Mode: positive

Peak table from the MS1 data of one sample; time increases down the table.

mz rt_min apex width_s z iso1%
101.509 13.06 1.3e1 8 - -
100.960 13.06 8.1e0 5 - -
184.992 13.07 4.3e1 8 - -
101.973 13.07 7.1e0 4 - -
243.889 13.08 3.0e1 8 - -
144.981 13.09 1.7e1 7 - -
114.016 13.09 7.1e0 7 - -
153.957 13.10 1.1e1 7 - -
114.078 13.10 6.1e0 8 - -
144.993 13.11 8.1e0 4 - -
142.991 13.13 1.4e1 10 - -
124.957 13.13 7.1e0 5 - -
188.977 13.13 6.5e0 5 - -
101.964 13.13 6.1e0 5 - -
243.892 13.14 2.6e1 3 - -
115.969 13.15 3.4e1 4 - -
158.011 13.16 9.1e0 11 - -
563.200 13.16 6.1e0 5 - -
435.248 13.17 6.4e0 4 - -
109.519 13.17 6.1e0 3 - -
319.290 13.17 6.1e0 4 - -
102.036 13.17 6.1e0 6 - -
245.880 13.18 1.6e1 3 - -
101.513 13.18 1.2e1 7 - -
138.983 13.18 1.1e1 6 - -
183.969 13.18 7.4e0 6 - -
169.979 13.18 6.1e0 5 - -
241.891 13.19 2.5e1 9 - -
165.994 13.20 1.6e1 6 - -
102.508 13.21 1.2e1 4 - -
110.520 13.21 7.1e0 6 - -
108.963 13.21 6.1e0 8 - -
140.959 13.23 8.1e0 3 - -
155.000 13.23 1.5e1 9 - -
128.953 13.24 1.5e1 6 - -
158.006 13.24 7.1e0 2 - -
243.891 13.25 3.4e1 5 - -
101.075 13.25 1.7e1 3 - -
111.973 13.25 1.1e1 9 - -
100.960 13.25 6.1e0 5 - -
101.509 13.26 1.2e1 4 - -
113.966 13.27 3.9e1 19 - -
245.884 13.27 2.1e1 4 - -
109.520 13.27 6.2e0 5 - -
101.008 13.27 6.1e0 3 - -
185.990 13.28 1.2e1 4 - -
138.978 13.29 1.5e1 3 - -
102.512 13.29 1.1e1 6 - -
102.130 13.29 6.4e0 4 - -
113.965 13.30 2.7e1 4 - -
114.017 13.30 6.1e0 6 - -
115.967 13.31 3.1e1 12 - -
149.030 13.31 9.1e0 5 - -
117.968 13.32 1.4e1 5 - -
112.967 13.33 9.6e0 4 - -
117.962 13.34 1.0e1 6 - -
337.280 13.34 4.5e1 16 - -
140.997 13.34 3.5e1 20 - -
149.040 13.34 6.1e0 5 - -
435.254 13.35 1.3e1 5 - -
100.959 13.35 7.7e0 4 - -
531.373 13.35 6.1e0 5 - -
417.246 13.36 1.6e1 4 - -
256.919 13.37 1.5e1 5 - -
491.181 13.37 1.0e1 4 - -
224.993 13.37 6.1e0 3 - -
156.994 13.38 9.1e0 4 - -
112.519 13.39 3.8e1 20 - -
110.022 13.39 3.3e1 8 - -
140.953 13.40 1.1e1 5 - -
113.015 13.41 2.7e1 3 - -
284.918 13.41 1.7e1 5 - -
128.955 13.42 1.5e1 3 - -
102.126 13.42 7.1e0 5 - -
158.967 13.43 2.0e1 6 - -
112.965 13.43 6.7e0 7 - -
102.092 13.44 8.1e0 7 - -
115.967 13.45 3.5e1 7 - -
141.000 13.45 3.4e1 5 - -
101.008 13.45 1.4e1 6 - -
243.890 13.46 4.1e1 16 - -
110.019 13.46 2.6e1 5 - -
142.995 13.46 1.8e1 9 - -
101.073 13.46 1.6e1 12 - -
111.969 13.46 7.5e0 4 - -
338.274 13.46 7.1e0 4 - -
102.126 13.46 7.1e0 5 - -
163.990 13.47 6.1e0 4 - -
101.507 13.48 1.5e1 9 - -
241.889 13.49 2.9e1 16 - -
140.961 13.49 1.4e1 6 - -
154.967 13.49 1.4e1 10 - -
102.131 13.49 8.5e0 6 - -
102.094 13.50 8.1e0 3 - -
223.996 13.53 2.3e1 4 - -
482.422 13.53 1.1e1 4 - -
153.958 13.53 6.1e0 6 - -
541.183 13.54 2.5e1 4 - -
245.887 13.54 1.6e1 6 - -
156.994 13.55 1.9e1 5 - -
158.964 13.56 2.0e1 4 - -
271.104 13.56 1.8e1 3 - -
538.191 13.56 1.0e1 3 - -
130.967 13.56 5.3e0 5 - -
443.337 13.58 1.0e1 6 - -
128.953 13.58 9.0e0 3 - -
467.277 13.59 8.1e0 4 - -
449.249 13.59 8.1e0 4 - -
715.209 13.60 7.1e0 5 - -
145.959 13.61 2.1e1 3 - -
536.191 13.61 1.9e1 14 - -
101.012 13.61 1.2e1 11 - -
302.981 13.61 4.2e1 6 - -
578.196 13.61 2.0e1 4 - -
509.296 13.61 1.0e1 4 - -
141.001 13.62 3.7e1 5 - -
337.282 13.63 2.5e1 8 - -
271.597 13.63 1.0e1 5 - -
273.168 13.63 6.1e0 5 - -
223.992 13.65 2.4e1 10 - -
102.129 13.65 6.5e0 4 - -
542.204 13.66 1.6e1 6 - -
165.985 13.66 1.4e1 6 - -
537.195 13.67 2.9e1 7 - -
271.101 13.67 2.4e1 16 - -
113.965 13.67 2.1e1 3 - -
466.434 13.67 7.1e0 8 - -
540.194 13.67 3.0e1 7 - -
117.962 13.67 1.6e1 6 - -
137.973 13.67 1.0e1 4 - -
182.193 13.67 7.1e0 6 - -
290.612 13.68 3.1e1 7 - -
124.965 13.68 6.1e0 8 - -
110.020 13.69 2.8e1 28 - -
506.273 13.69 1.9e1 3 - -
156.996 13.69 1.2e1 4 - -
473.263 13.69 6.1e0 4 - -
113.968 13.70 2.2e1 3 - -
138.979 13.70 1.4e1 3 - -
965.556 13.71 2.8e1 5 - -
270.604 13.71 1.6e1 4 - -
284.919 13.71 1.6e1 5 - -
102.093 13.71 7.8e0 4 - -
302.985 13.72 3.9e1 4 - -
125.971 13.72 1.0e1 6 - -
541.196 13.72 4.1e1 12 - -
115.968 13.72 3.2e1 57 - -
128.955 13.72 1.0e1 5 - -
215.900 13.72 6.1e0 4 - -
101.508 13.73 1.5e1 10 - -
639.119 13.73 1.4e1 4 - -
137.966 13.73 1.3e1 4 - -
619.091 13.73 6.1e0 5 - -
186.983 13.74 2.4e1 6 - -
464.414 13.74 7.1e0 4 - -
165.991 13.75 1.6e1 7 - -
109.517 13.75 6.1e0 6 - -
101.010 13.76 1.6e1 3 - -
102.087 13.76 6.4e0 3 - -
115.970 13.77 2.9e1 7 - -
965.543 13.77 1.9e1 4 - -
270.606 13.77 1.5e1 8 - -
790.571 13.77 1.3e1 5 - -
149.028 13.77 8.1e0 4 - -
290.615 13.78 2.6e1 6 - -
578.193 13.78 2.2e1 6 - -
256.918 13.78 1.0e1 4 - -
178.999 13.78 8.1e0 7 - -
243.890 13.79 3.1e1 5 - -
538.206 13.79 1.2e1 3 - -
114.074 13.79 9.1e0 3 - -
125.968 13.79 8.6e0 3 - -
537.198 13.80 2.0e1 8 - -
137.971 13.80 1.5e1 11 - -
114.015 13.80 1.1e1 4 - -
102.098 13.80 7.0e0 4 - -
245.887 13.81 2.1e1 3 - -
484.277 13.81 1.4e1 6 - -
153.966 13.81 6.1e0 6 - -
142.992 13.82 1.9e1 6 - -
291.116 13.83 7.1e0 4 - -
113.964 13.83 2.0e1 5 - -
639.135 13.84 1.6e1 6 - -
158.963 13.84 1.1e1 4 - -
417.240 13.84 8.1e0 3 - -
506.250 13.85 1.5e1 4 - -
156.994 13.85 1.2e1 4 - -
101.511 13.85 1.0e1 5 - -
291.612 13.85 9.3e0 4 - -
128.955 13.85 7.1e0 6 - -
142.987 13.86 1.7e1 4 - -
540.187 13.86 1.7e1 3 - -
117.960 13.86 1.3e1 4 - -
511.224 13.87 7.1e0 5 - -
101.962 13.87 6.1e0 5 - -
100.013 13.88 2.1e1 33 - -
408.373 13.88 1.6e1 5 - -
488.430 13.88 5.1e0 4 - -
702.526 13.88 1.3e1 6 - -
149.028 13.88 5.7e0 3 - -
112.521 13.89 2.7e1 4 - -
101.073 13.89 2.3e1 14 - -
284.912 13.89 1.5e1 4 - -
117.965 13.89 1.0e1 5 - -
195.999 13.89 7.1e0 3 - -
182.191 13.89 6.1e0 6 - -
182.969 13.90 4.1e1 5 - -
505.265 13.90 3.3e1 4 - -
658.509 13.90 1.5e1 4 - -
138.981 13.90 1.5e1 12 - -
284.918 13.91 1.7e1 6 - -
553.442 13.91 6.1e0 8 - -
313.923 13.92 1.0e1 4 - -
639.146 13.92 1.0e1 5 - -
636.642 13.92 7.1e0 4 - -
566.551 13.93 1.0e1 4 - -
746.574 13.93 1.0e1 3 - -
465.262 13.94 3.9e1 5 - -
241.895 13.94 2.8e1 7 - -
165.992 13.94 1.9e1 5 - -
538.525 13.94 9.1e0 4 - -
417.247 13.94 8.1e0 4 - -
223.989 13.94 2.5e1 6 - -
154.969 13.94 1.7e1 2 - -
438.401 13.94 6.1e0 4 - -
112.517 13.95 3.6e1 4 - -
186.982 13.96 3.2e1 8 - -
156.995 13.96 1.2e1 5 - -
244.892 13.96 9.1e0 7 - -
125.970 13.97 1.0e1 5 - -
113.518 13.97 9.1e0 6 - -
242.889 13.97 6.1e0 5 - -
145.960 13.98 2.6e1 4 - -
154.964 13.98 9.8e0 4 - -
141.961 13.99 3.5e1 5 - -
137.964 13.99 1.1e1 7 - -
113.968 13.99 2.4e1 14 - -
286.913 14.00 8.1e0 6 - -
215.892 14.00 6.1e0 9 - -
391.825 14.03 5.9e0 4 - -
634.600 14.03 5.9e0 2 - -
112.519 14.04 2.9e1 8 - -
178.995 14.04 9.1e0 5 - -
223.995 14.05 2.2e1 5 - -
101.073 14.05 2.0e1 6 - -
142.994 14.06 2.0e1 6 - -
158.967 14.06 1.2e1 5 - -
256.919 14.06 1.2e1 5 - -
113.524 14.06 6.1e0 3 - -
115.964 14.07 2.7e1 4 - -
101.012 14.09 1.3e1 19 - -
125.964 14.09 1.2e1 5 - -
114.017 14.09 1.2e1 2 - -
182.964 14.10 3.1e1 6 - -
113.019 14.10 2.8e1 4 - -
102.126 14.10 8.1e0 9 - -
159.971 14.10 6.1e0 4 - -
399.331 14.11 1.0e1 5 - -
620.618 14.11 9.1e0 5 - -
137.965 14.11 8.1e0 6 - -
101.510 14.12 1.5e1 16 - -
615.490 14.12 6.1e0 5 - -
538.519 14.12 6.1e0 5 - -
154.972 14.13 1.6e1 5 - -
550.539 14.13 7.1e0 5 - -
183.966 14.14 1.0e1 4 - -
102.035 14.14 5.4e0 4 - -
161.978 14.15 7.1e0 5 - -
102.127 14.16 9.6e0 3 - -
554.554 14.16 6.8e0 3 - -
141.958 14.17 3.1e1 3 - -
223.998 14.17 2.7e1 4 - -
101.070 14.17 2.3e1 6 - -
590.552 14.17 6.1e0 7 - -
140.999 14.18 3.4e1 8 - -
100.958 14.18 1.7e1 3 - -
526.438 14.19 1.2e1 11 - -
510.514 14.19 1.0e1 5 - -
480.458 14.19 7.1e0 9 - -
622.630 14.19 6.5e0 5 - -
145.963 14.20 2.6e1 3 - -
113.964 14.20 1.9e1 7 - -
101.010 14.20 1.2e1 3 - -
223.993 14.21 2.6e1 3 - -
244.891 14.21 1.3e1 3 - -
117.959 14.21 1.0e1 5 - -
284.923 14.21 2.3e1 6 - -
137.969 14.21 9.1e0 4 - -
182.972 14.22 3.9e1 12 - -
101.969 14.22 1.3e1 4 - -
140.960 14.22 1.2e1 5 - -
532.516 14.22 7.1e0 5 - -
141.990 14.23 2.9e1 8 - -
114.017 14.23 1.4e1 4 - -
746.555 14.23 1.0e1 5 - -
338.345 14.23 6.0e0 6 - -
478.447 14.24 1.0e1 5 - -
101.072 14.25 2.3e1 6 - -
630.614 14.25 6.1e0 5 - -
241.889 14.27 2.7e1 13 - -
614.495 14.27 1.3e1 4 - -
101.506 14.27 1.2e1 6 - -
140.952 14.27 8.1e0 10 - -
554.601 14.27 6.1e0 5 - -
112.966 14.28 6.1e0 5 - -
128.961 14.29 6.1e0 5 - -
291.904 14.29 6.1e0 5 - -
113.964 14.31 1.6e1 9 - -
293.898 14.31 7.1e0 5 - -
171.151 14.31 7.1e0 5 - -
389.829 14.31 6.1e0 4 - -
159.977 14.31 6.1e0 4 - -
102.091 14.32 1.1e1 3 - -
100.013 14.33 2.5e1 31 - -
110.020 14.33 2.4e1 7 - -
605.624 14.33 7.1e0 3 - -
526.433 14.34 1.3e1 3 - -
147.961 14.34 7.1e0 5 - -
518.505 14.34 7.1e0 4 - -
534.509 14.34 6.1e0 4 - -
186.982 14.35 3.4e1 10 - -
284.920 14.35 2.0e1 11 - -
480.477 14.35 9.1e0 6 - -
506.484 14.36 1.0e1 4 - -
137.967 14.36 1.0e1 5 - -
114.077 14.36 5.7e0 4 - -
492.464 14.37 1.4e1 6 - -
110.018 14.38 1.7e1 4 - -
146.978 14.38 6.1e0 5 - -
144.983 14.38 1.4e1 7 - -
101.972 14.38 7.1e0 5 - -
141.992 14.39 2.7e1 6 - -
145.957 14.39 2.6e1 6 - -
286.906 14.39 1.1e1 4 - -
285.921 14.39 5.7e0 4 - -
245.884 14.41 2.8e1 7 - -
594.612 14.41 1.1e1 4 - -
592.577 14.41 9.1e0 6 - -
171.151 14.41 7.1e0 5 - -
113.017 14.42 3.6e1 67 - -
113.521 14.42 7.1e0 4 - -
102.506 14.42 6.7e0 4 - -
186.986 14.43 2.7e1 4 - -
182.967 14.43 4.5e1 32 - -
550.529 14.43 1.0e1 4 - -
492.476 14.44 9.1e0 5 - -
113.019 14.46 3.2e1 4 - -
520.485 14.46 1.4e1 7 - -
452.422 14.46 1.1e1 6 - -
284.925 14.47 2.2e1 4 - -
614.533 14.47 1.2e1 5 - -
156.990 14.47 1.0e1 4 - -
602.560 14.47 9.1e0 5 - -
630.582 14.47 8.1e0 7 - -
102.089 14.47 6.1e0 6 - -
117.968 14.48 1.2e1 7 - -
142.993 14.49 2.0e1 11 - -
146.978 14.49 7.1e0 5 - -
494.475 14.49 1.1e1 4 - -
112.966 14.49 5.1e0 7 - -
534.506 14.52 1.6e1 6 - -
256.911 14.52 1.6e1 2 - -
137.970 14.52 9.1e0 6 - -
565.559 14.52 7.0e0 3 - -
101.965 14.53 9.1e0 13 - -
564.559 14.53 7.1e0 3 - -
594.608 14.54 1.6e1 4 - -
492.458 14.54 1.3e1 5 - -
102.126 14.54 1.0e1 15 - -
660.654 14.54 7.1e0 3 - -
654.568 14.54 6.1e0 3 - -
576.557 14.54 1.0e1 5 - -
154.962 14.54 7.1e0 4 - -
493.479 14.54 6.1e0 4 - -
186.983 14.55 3.9e1 6 - -
245.889 14.55 2.5e1 5 - -
284.914 14.55 1.9e1 3 - -
100.953 14.55 1.0e1 8 - -
603.575 14.55 8.1e0 5 - -
546.499 14.55 8.1e0 5 - -
224.995 14.55 7.3e0 6 - -
101.509 14.56 1.7e1 10 - -
548.518 14.56 1.2e1 6 - -
138.979 14.56 1.1e1 4 - -
354.948 14.56 6.1e0 4 - -
241.888 14.57 3.0e1 5 - -
478.438 14.57 1.2e1 4 - -
109.520 14.57 7.1e0 4 - -
102.510 14.58 7.7e0 3 - -
156.992 14.59 1.2e1 4 - -
114.076 14.60 1.2e1 3 - -
114.015 14.60 1.1e1 4 - -
100.962 14.60 1.0e1 6 - -
646.630 14.60 1.2e1 3 - -
141.986 14.61 3.9e1 10 - -
245.885 14.61 2.8e1 6 - -
113.965 14.61 1.6e1 4 - -
256.269 14.62 3.9e1 5 - -
594.600 14.62 1.3e1 6 - -
622.635 14.62 1.2e1 7 - -
